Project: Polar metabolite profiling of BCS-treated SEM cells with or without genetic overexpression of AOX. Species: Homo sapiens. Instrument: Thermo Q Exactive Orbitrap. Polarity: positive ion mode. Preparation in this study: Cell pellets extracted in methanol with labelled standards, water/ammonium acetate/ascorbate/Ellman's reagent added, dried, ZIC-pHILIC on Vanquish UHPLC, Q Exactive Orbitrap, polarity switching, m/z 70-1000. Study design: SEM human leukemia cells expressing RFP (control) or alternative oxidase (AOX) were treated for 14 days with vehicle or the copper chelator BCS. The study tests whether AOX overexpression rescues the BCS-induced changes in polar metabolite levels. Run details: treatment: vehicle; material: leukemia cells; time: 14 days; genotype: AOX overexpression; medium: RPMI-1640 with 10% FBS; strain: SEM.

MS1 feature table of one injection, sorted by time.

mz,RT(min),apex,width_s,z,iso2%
81.729,1.85,2.3e5,7,-,-
321.241,1.87,5.4e5,9,-,-
463.363,1.87,4.7e5,12,-,-
81.618,1.87,4.5e5,13,-,-
738.538,1.87,4.0e5,12,-,-
392.252,1.87,3.9e5,9,-,-
502.040,1.87,3.7e5,13,-,-
820.578,1.87,3.7e5,12,-,-
84.731,1.87,3.7e5,15,-,-
870.684,1.87,3.5e5,18,-,-
477.378,1.87,3.2e5,9,-,-
88.512,1.87,3.0e5,9,-,-
806.597,1.87,2.8e5,9,-,-
87.846,1.87,2.7e5,12,-,-
750.617,1.87,2.6e5,19,-,-
79.840,1.87,2.5e5,7,-,-
85.841,1.87,2.4e5,9,-,-
86.065,1.87,2.1e5,9,-,-
81.393,1.90,4.4e5,18,-,-
410.372,1.90,4.4e5,6,-,-
406.997,1.90,4.0e5,9,-,-
412.388,1.90,3.8e5,9,-,-
728.551,1.90,3.6e5,22,-,-
305.246,1.90,3.5e5,10,-,-
756.576,1.90,3.5e5,10,-,-
90.513,1.90,2.3e5,9,-,-
784.654,1.90,2.3e5,24,-,-
284.221,1.90,2.2e5,10,-,-
291.252,1.92,4.9e5,7,-,-
331.001,1.92,4.7e5,10,-,-
368.262,1.92,4.4e5,7,-,-
265.179,1.92,4.2e5,12,-,-
319.225,1.92,3.7e5,9,-,-
397.177,1.92,3.6e5,7,-,-
82.951,1.92,3.3e5,12,-,-
758.590,1.92,3.0e5,12,-,-
439.351,1.92,2.9e5,9,-,-
370.329,1.92,2.9e5,15,-,-
303.230,1.92,2.4e5,13,-,-
717.584,1.95,5.1e5,18,-,-
256.226,1.95,5.0e5,15,-,-
281.174,1.95,4.7e5,7,-,-
294.226,1.95,4.4e5,7,-,-
90.177,1.95,4.1e5,7,-,-
310.221,1.95,3.3e5,7,-,-
247.226,1.95,3.3e5,6,-,-
692.516,1.95,3.0e5,12,-,-
98.984,1.95,2.9e5,19,-,-
242.211,1.95,2.5e5,10,-,-
759.597,1.95,2.5e5,7,-,-
316.210,1.95,2.2e5,16,-,-
78.779,1.95,1.8e5,7,-,-
162.076,1.97,4.8e5,10,-,-
195.138,1.97,3.4e5,7,-,-
729.585,1.97,3.2e5,12,-,-
279.179,1.97,3.1e5,12,-,-
90.091,1.97,1.5e5,100,-,-
260.164,2.00,5.3e5,7,-,-
235.153,2.00,4.4e5,7,-,-
101.059,2.00,4.4e5,13,-,-
501.114,2.00,4.1e5,10,-,-
278.093,2.00,3.4e5,7,-,-
255.158,2.00,3.3e5,9,-,-
225.196,2.00,3.2e5,7,-,-
370.278,2.00,3.2e5,6,-,-
359.147,2.00,3.0e5,13,-,-
233.174,2.00,2.9e5,10,-,-
269.138,2.00,2.4e5,7,-,-
803.627,2.00,2.0e5,6,-,-
541.146,2.00,2.0e5,7,-,-
810.673,2.00,1.7e5,18,-,-
649.628,2.00,1.7e5,13,-,-
167.106,2.02,3.9e5,9,-,-
273.253,2.02,3.9e5,10,-,-
286.248,2.02,3.4e5,9,-,-
185.117,2.02,3.2e5,12,-,-
284.185,2.02,2.7e5,6,-,-
202.143,2.02,2.5e5,12,-,-
722.590,2.02,1.7e5,12,-,-
207.137,2.02,1.7e5,16,-,-
125.096,2.02,1.7e5,22,-,-
326.252,2.05,5.4e5,9,-,-
330.335,2.05,4.1e5,12,-,-
972.725,2.05,3.9e5,19,1,-
153.091,2.05,3.4e5,12,-,-
225.148,2.05,3.2e5,12,-,-
234.133,2.05,3.1e5,10,-,-
315.226,2.05,2.7e5,12,-,-
197.153,2.05,2.6e5,10,-,-
109.101,2.05,2.4e5,16,-,-
137.096,2.05,2.1e5,21,-,-
312.114,2.05,2.0e5,15,-,-
97.064,2.05,1.9e5,7,-,-
183.137,2.05,1.8e5,10,-,-
251.164,2.05,1.7e5,10,-,-
844.667,2.05,1.6e5,18,-,-
200.164,2.07,4.5e5,15,-,-
207.159,2.07,4.1e5,7,-,-
91.054,2.07,3.4e5,9,-,-
173.080,2.07,3.3e5,16,-,-
